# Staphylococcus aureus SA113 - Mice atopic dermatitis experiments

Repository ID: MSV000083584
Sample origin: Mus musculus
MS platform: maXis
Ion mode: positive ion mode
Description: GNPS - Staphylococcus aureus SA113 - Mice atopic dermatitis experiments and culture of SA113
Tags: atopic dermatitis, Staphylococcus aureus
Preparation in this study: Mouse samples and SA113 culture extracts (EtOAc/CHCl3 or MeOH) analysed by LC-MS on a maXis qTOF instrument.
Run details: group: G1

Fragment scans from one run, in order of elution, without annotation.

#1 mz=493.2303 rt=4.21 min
(155.070,13), (173.080,10), (217.108,6), (261.132,3), (389.177,8), (433.206,100), (434.213,20), (435.213,5)

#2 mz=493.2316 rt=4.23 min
(155.070,8), (173.083,4), (217.105,12), (389.184,6), (433.206,100), (434.211,23)

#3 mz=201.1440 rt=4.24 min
(87.035,4), (110.112,4), (127.113,15), (137.060,18), (145.117,3), (157.088,15), (171.809,4), (183.996,5), (185.060,13), (201.146,100)

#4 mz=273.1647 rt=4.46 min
(182.129,18), (185.121,15), (211.145,17), (211.160,16), (227.134,15), (228.130,23), (235.166,16), (235.213,14), (245.140,100), (273.169,62)

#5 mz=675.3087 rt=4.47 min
(78.994,8), (95.086,9), (165.092,8), (171.098,9), (204.149,8), (245.136,9), (301.182,8), (641.323,10), (655.376,8), (675.316,100)

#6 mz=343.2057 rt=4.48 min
(121.058,10), (131.075,10), (141.055,10), (179.102,10), (193.101,9), (265.158,12), (295.057,9), (323.180,14), (327.217,9), (343.210,100)

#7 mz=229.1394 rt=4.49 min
(83.089,10), (103.040,9), (109.101,11), (111.079,11), (127.076,8), (154.079,8), (163.938,10), (192.153,10), (211.127,11), (229.141,100)

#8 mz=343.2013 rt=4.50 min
(82.073,11), (109.066,10), (181.110,9), (213.171,8), (295.147,10), (301.139,8), (325.197,16), (325.241,13), (341.115,15), (343.206,100)

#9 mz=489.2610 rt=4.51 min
(227.125,71), (245.135,79), (283.154,45), (284.162,22), (301.167,72), (331.169,22), (335.127,23), (453.246,57), (471.263,100), (472.255,41)

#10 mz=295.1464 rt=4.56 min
(107.048,100), (107.087,14), (133.061,24), (135.081,23), (151.115,13), (187.113,13), (189.095,14), (277.214,28), (293.134,15), (293.216,42)

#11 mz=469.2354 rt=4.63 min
(99.046,19), (239.126,8), (333.195,9), (449.282,9), (451.221,7), (451.283,8), (467.231,24), (467.261,22), (467.299,9), (469.236,100)

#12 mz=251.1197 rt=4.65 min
(113.061,100), (115.077,59), (123.043,79), (123.110,54), (133.079,54), (179.074,90), (187.055,69), (191.065,62), (235.153,70), (249.168,78)

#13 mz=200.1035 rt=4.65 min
(97.062,100), (109.056,86), (125.095,90), (139.113,45), (155.112,99), (173.078,71), (182.163,90), (183.138,64)

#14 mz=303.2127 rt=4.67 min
(111.083,31), (113.059,100), (125.093,42), (137.056,37), (143.102,47), (217.095,26), (245.071,26), (266.249,60), (267.200,72), (285.202,88)

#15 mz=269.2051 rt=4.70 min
(79.054,14), (99.042,13), (110.108,17), (121.101,15), (157.102,13), (187.085,31), (223.135,15), (235.134,16), (251.201,100), (269.206,77)

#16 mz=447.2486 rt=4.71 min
(97.103,45), (189.110,28), (227.134,45), (241.143,100), (245.139,65), (259.154,48), (411.236,62), (429.252,97), (430.251,47), (447.254,34)

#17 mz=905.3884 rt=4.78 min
(175.078,4), (298.181,5), (328.094,4), (349.201,5), (359.223,4), (363.210,4), (391.148,4), (418.176,4), (535.261,4), (905.399,100)

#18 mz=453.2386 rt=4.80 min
(123.038,6), (217.103,5), (227.124,12), (253.137,6), (263.128,5), (267.122,6), (267.162,6), (341.221,5), (451.242,12), (453.245,100)

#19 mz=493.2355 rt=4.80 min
(246.132,8), (249.106,30), (259.153,9), (303.185,9), (304.182,7), (305.144,8), (477.315,8), (491.225,8), (491.290,10), (493.239,100)

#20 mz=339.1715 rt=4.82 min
(107.087,41), (123.040,42), (165.052,38), (174.104,44), (221.115,36), (294.144,38), (305.101,42), (319.201,40), (337.095,65), (337.201,100)

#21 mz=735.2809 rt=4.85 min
(135.085,66), (213.117,63), (347.202,79), (369.219,76), (370.230,67), (377.190,66), (409.163,62), (419.203,87), (691.345,100), (732.412,83)

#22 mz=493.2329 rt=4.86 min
(97.103,39), (227.127,47), (303.174,29), (413.256,58), (455.263,30), (456.271,28), (473.276,100), (491.219,40), (491.282,45), (491.292,38)

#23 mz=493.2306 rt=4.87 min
(137.148,30), (183.100,49), (227.126,67), (249.109,37), (303.178,48), (383.150,31), (439.329,33), (459.300,33), (477.323,58), (491.258,100)

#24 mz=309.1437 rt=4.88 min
(107.049,8), (127.073,5), (137.058,5), (161.060,5), (162.063,9), (185.095,5), (235.069,8), (267.104,5), (293.206,5), (309.147,100)

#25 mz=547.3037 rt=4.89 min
(175.093,60), (189.113,63), (213.113,69), (227.135,67), (355.205,61), (387.206,93), (511.282,61), (529.303,100), (531.264,70), (547.310,95)

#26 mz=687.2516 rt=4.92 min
(109.102,38), (167.072,54), (205.080,39), (206.123,41), (226.107,41), (227.129,42), (250.093,34), (331.186,38), (340.123,35), (685.347,100)

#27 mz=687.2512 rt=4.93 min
(199.144,68), (221.080,65), (227.133,86), (241.122,68), (361.217,67), (373.187,73), (480.265,79), (485.237,68), (552.294,77), (685.346,100)

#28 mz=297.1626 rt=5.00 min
(85.102,32), (127.111,34), (135.117,46), (169.010,32), (185.138,37), (208.108,30), (222.120,29), (261.221,38), (279.226,100), (295.154,29)

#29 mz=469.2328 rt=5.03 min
(87.042,24), (171.137,41), (225.111,41), (265.137,29), (267.118,26), (277.143,25), (281.139,38), (296.156,26), (467.255,100), (467.298,30)

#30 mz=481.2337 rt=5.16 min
(209.079,7), (230.139,5), (262.137,5), (265.105,7), (337.199,7), (351.179,5), (465.246,6), (479.233,9), (479.260,9), (481.240,100)

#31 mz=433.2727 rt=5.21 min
(125.095,7), (153.090,11), (171.102,11), (189.112,7), (217.143,52), (273.170,50), (369.229,9), (387.237,8), (415.267,100), (416.275,28)

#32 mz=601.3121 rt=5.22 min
(95.084,23), (227.130,50), (243.122,21), (245.140,26), (268.263,34), (379.218,20), (413.226,52), (414.217,22), (583.314,100), (584.305,27)

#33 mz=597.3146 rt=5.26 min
(223.131,30), (227.124,39), (267.157,32), (409.226,57), (437.199,58), (438.221,34), (563.401,28), (581.306,27), (595.300,54), (595.341,100)

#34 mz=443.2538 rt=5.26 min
(107.090,12), (125.082,11), (209.118,26), (217.148,12), (227.128,20), (228.125,10), (229.160,10), (363.260,13), (441.249,19), (443.259,100)

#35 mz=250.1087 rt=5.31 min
(91.060,100), (151.075,18), (169.126,36), (177.096,70), (232.142,62), (233.191,92)

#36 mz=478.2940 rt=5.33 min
(125.092,27), (171.103,17), (189.105,31), (227.126,100), (245.136,55), (273.132,17), (273.163,43), (397.222,20), (443.263,94), (444.261,34)

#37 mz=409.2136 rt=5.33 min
(179.103,53), (192.112,81), (195.145,80), (203.180,82), (245.071,52), (283.151,64), (317.133,92), (375.209,69), (375.279,55), (407.246,100)

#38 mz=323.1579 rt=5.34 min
(158.105,13), (173.100,13), (173.125,14), (176.083,100), (229.123,21), (259.167,21), (260.170,21), (292.135,12), (307.263,13), (321.203,59)

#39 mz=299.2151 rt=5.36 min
(109.096,12), (155.105,10), (183.136,9), (197.133,9), (205.159,9), (240.098,9), (257.247,15), (279.231,26), (281.212,100), (282.214,22)

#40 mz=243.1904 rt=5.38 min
(101.056,68), (127.078,77), (151.114,57), (179.106,61), (183.100,60), (185.154,56), (189.168,100), (207.141,55), (225.186,59), (227.031,67)

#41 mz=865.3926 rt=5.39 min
(155.068,28), (173.082,20), (177.052,9), (217.105,28), (218.108,7), (261.132,6), (389.182,15), (433.204,14), (605.287,6), (865.404,100)

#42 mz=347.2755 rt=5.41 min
(135.121,16), (155.063,16), (183.141,21), (189.115,22), (219.210,53), (237.222,70), (311.253,94), (329.201,18), (329.267,100), (330.270,24)

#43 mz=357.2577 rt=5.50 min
(95.084,27), (109.063,36), (173.114,29), (193.121,33), (201.145,100), (239.167,27), (293.215,82), (321.245,49), (339.255,54), (340.252,46)

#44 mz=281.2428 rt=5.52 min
(83.087,56), (95.085,51), (135.113,32), (137.091,33), (137.129,37), (141.125,37), (197.154,35), (240.172,28), (263.227,37), (281.244,100)

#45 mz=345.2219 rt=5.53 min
(123.120,15), (129.080,11), (171.135,13), (189.117,12), (199.135,9), (203.131,26), (217.144,100), (263.164,11), (327.254,16), (343.236,20)

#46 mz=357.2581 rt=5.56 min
(95.084,37), (109.106,58), (125.096,36), (193.122,52), (201.146,45), (211.133,70), (293.211,100), (294.209,38), (297.205,32), (339.256,66)

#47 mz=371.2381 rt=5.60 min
(91.054,53), (127.107,50), (171.101,62), (201.147,85), (228.131,58), (236.143,53), (295.224,71), (355.291,57), (369.263,100), (369.306,55)

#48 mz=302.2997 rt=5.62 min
(125.100,11), (169.119,12), (221.063,10), (240.259,16), (254.285,29), (255.155,17), (256.184,11), (261.109,19), (283.276,23), (284.294,100)

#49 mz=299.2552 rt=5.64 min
(89.056,19), (151.112,19), (165.134,26), (169.131,17), (193.169,16), (225.113,27), (237.186,16), (253.211,17), (281.255,48), (299.257,100)

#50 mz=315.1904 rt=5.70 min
(141.128,13), (149.065,14), (187.114,36), (235.205,17), (255.151,10), (279.236,28), (280.233,16), (281.248,9), (297.235,10), (315.193,100)

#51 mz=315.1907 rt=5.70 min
(141.131,9), (149.059,24), (187.112,43), (199.145,10), (279.234,14), (295.227,13), (297.246,11), (299.260,9), (313.177,10), (315.192,100)

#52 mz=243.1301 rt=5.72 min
(97.082,13), (125.039,21), (179.146,18), (187.128,19), (196.070,32), (197.113,18), (199.132,16), (217.143,100), (225.193,38), (227.181,22)

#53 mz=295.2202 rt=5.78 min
(99.074,23), (105.071,15), (165.091,12), (171.100,13), (249.120,12), (251.196,14), (278.219,19), (279.235,14), (293.213,17), (295.223,100)

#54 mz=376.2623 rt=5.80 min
(123.115,10), (125.098,9), (171.138,10), (189.110,18), (217.143,77), (313.199,12), (314.197,13), (341.230,9), (359.244,100), (360.252,21)

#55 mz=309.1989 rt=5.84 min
(153.094,7), (165.090,17), (166.092,5), (193.122,100), (194.127,8), (205.164,5), (263.197,7), (291.196,84), (292.195,24), (299.690,4)

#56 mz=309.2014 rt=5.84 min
(155.109,7), (165.092,19), (166.099,7), (171.107,9), (179.108,19), (193.121,61), (194.119,18), (263.209,8), (291.197,100), (292.197,32)

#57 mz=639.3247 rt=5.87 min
(217.150,6), (325.230,11), (337.111,10), (437.211,9), (451.224,16), (453.237,9), (637.343,9), (637.386,10), (637.445,6), (639.332,100)

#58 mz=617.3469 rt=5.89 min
(213.110,38), (227.124,57), (383.203,68), (401.214,72), (429.252,62), (430.249,32), (443.264,47), (553.302,38), (599.345,100), (600.352,41)

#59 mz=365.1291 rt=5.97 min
(181.091,51), (191.106,40), (203.142,38), (251.176,41), (255.168,37), (275.202,41), (285.153,44), (307.154,38), (362.207,38), (363.227,100)

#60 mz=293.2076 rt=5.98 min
(101.057,8), (123.081,11), (153.092,7), (165.098,7), (217.145,11), (229.087,10), (235.213,10), (246.013,11), (277.176,9), (293.207,100)

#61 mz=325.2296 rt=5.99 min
(139.082,27), (169.119,27), (185.116,24), (207.141,25), (217.184,29), (279.154,30), (279.191,26), (279.233,100), (309.210,28), (323.210,28)

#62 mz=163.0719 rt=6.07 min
(105.033,46), (163.072,100)

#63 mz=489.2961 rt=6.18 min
(125.095,18), (171.106,18), (189.110,22), (199.132,15), (217.143,25), (219.142,12), (227.129,14), (273.168,100), (471.298,46), (472.286,13)

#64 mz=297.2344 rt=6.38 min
(109.104,16), (125.101,13), (165.130,12), (169.123,16), (183.136,67), (251.238,40), (261.224,16), (277.223,18), (279.235,100), (280.236,24)

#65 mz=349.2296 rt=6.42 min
(101.060,50), (124.084,53), (135.112,47), (211.135,48), (259.170,100), (305.087,70), (305.164,49), (308.183,60), (313.285,66), (347.251,84)

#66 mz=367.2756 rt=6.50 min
(167.047,3), (177.094,3), (185.116,4), (243.095,4), (249.058,3), (349.268,3), (365.130,15), (365.201,4), (365.263,31), (367.281,100)

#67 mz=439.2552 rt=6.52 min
(111.114,44), (133.066,40), (163.119,47), (239.123,100), (241.133,41), (262.187,47), (272.261,46), (275.217,46), (421.291,45), (421.348,67)

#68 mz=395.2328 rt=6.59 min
(99.078,34), (151.115,36), (173.127,41), (239.122,65), (285.081,37), (333.276,32), (335.258,35), (359.293,35), (377.327,100), (393.280,51)

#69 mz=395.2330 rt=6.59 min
(89.063,35), (177.121,40), (183.118,46), (195.122,44), (339.110,36), (353.285,36), (377.332,100), (378.324,71), (379.297,43), (393.229,55)

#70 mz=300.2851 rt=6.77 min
(95.088,6), (111.117,14), (124.121,10), (165.091,8), (167.141,5), (189.138,6), (214.178,6), (223.202,6), (283.269,7), (300.288,100)

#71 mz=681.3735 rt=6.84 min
(125.096,5), (147.117,4), (229.156,3), (353.149,3), (413.242,3), (465.242,17), (493.278,4), (678.497,3), (679.404,10), (681.383,100)

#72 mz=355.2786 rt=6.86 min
(109.094,14), (111.057,13), (197.152,15), (245.230,45), (263.234,30), (265.247,16), (331.304,39), (337.274,28), (350.320,16), (355.280,100)

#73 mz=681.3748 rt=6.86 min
(127.111,5), (178.175,5), (229.136,6), (395.271,6), (447.299,5), (465.237,12), (471.315,5), (678.482,12), (679.431,19), (681.381,100)

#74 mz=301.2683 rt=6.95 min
(95.086,6), (135.117,11), (149.132,10), (181.124,7), (219.211,27), (237.163,7), (237.220,37), (238.216,7), (283.265,100), (284.256,13)

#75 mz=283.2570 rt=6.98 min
(91.055,17), (94.075,18), (111.083,19), (123.117,22), (129.088,25), (199.214,21), (219.186,31), (219.211,28), (237.220,100), (238.227,46)

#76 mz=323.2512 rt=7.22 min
(107.074,7), (121.103,9), (123.044,6), (136.083,8), (172.101,8), (233.217,6), (277.219,24), (282.275,8), (321.237,20), (323.256,100)

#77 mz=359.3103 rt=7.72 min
(75.041,13), (83.089,11), (98.090,12), (109.099,19), (267.269,62), (269.272,13), (285.262,14), (325.203,17), (341.298,100), (342.310,21)

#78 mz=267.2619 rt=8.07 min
(97.105,76), (133.066,100), (151.151,86), (169.109,52), (207.132,67), (242.961,57), (265.104,66)

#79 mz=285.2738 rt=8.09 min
(85.094,11), (125.094,20), (131.106,10), (135.079,11), (161.093,9), (191.108,10), (225.104,11), (283.152,9), (283.282,16), (285.275,100)
